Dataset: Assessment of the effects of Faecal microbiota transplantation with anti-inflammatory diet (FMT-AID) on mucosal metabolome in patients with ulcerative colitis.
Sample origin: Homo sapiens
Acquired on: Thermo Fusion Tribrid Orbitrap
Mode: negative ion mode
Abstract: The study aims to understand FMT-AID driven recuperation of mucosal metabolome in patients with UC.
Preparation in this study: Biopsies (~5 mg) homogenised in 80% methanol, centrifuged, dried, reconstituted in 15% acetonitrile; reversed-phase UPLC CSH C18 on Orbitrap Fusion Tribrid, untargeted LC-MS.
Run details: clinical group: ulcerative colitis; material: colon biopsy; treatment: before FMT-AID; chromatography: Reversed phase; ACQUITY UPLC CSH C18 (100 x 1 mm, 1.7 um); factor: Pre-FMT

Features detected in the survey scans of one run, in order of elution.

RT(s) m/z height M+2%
115 252.9006 2.4e5 -
115 219.8456 1.6e5 -
115 224.8271 1.4e5 -
115 222.8300 1.3e5 -
115 254.8976 1.3e5 -
115 118.9268 1.2e5 -
115 187.0030 1.1e5 -
115 163.8974 1.1e5 -
115 265.8512 1.0e5 -
115 286.8821 8.6e4 -
115 221.8428 8.6e4 -
115 197.9021 8.3e4 -
115 119.9075 8.1e4 -
115 187.8612 7.6e4 -
115 258.8194 6.5e4 -
115 253.8273 6.2e4 -
115 256.8223 6.2e4 -
115 498.0905 5.6e4 -
115 267.8485 5.2e4 -
115 189.8581 5.1e4 -
115 229.8745 4.7e4 -
115 261.8136 4.4e4 -
115 361.8772 4.1e4 -
115 359.8801 4.0e4 -
115 275.8802 3.9e4 -
115 226.8242 3.4e4 -
115 165.8944 3.1e4 -
115 323.9033 2.5e4 -
115 284.0157 2.3e4 -
117 302.0513 1.9e5 -
117 246.9348 1.9e5 -
117 213.0131 1.7e5 -
117 242.0075 1.4e5 -
117 210.9820 9.1e4 -
117 272.9583 9.1e4 -
117 270.9855 8.7e4 -
117 279.0601 8.4e4 -
117 128.0326 7.1e4 -
117 348.8888 6.9e4 -
117 132.8678 6.4e4 -
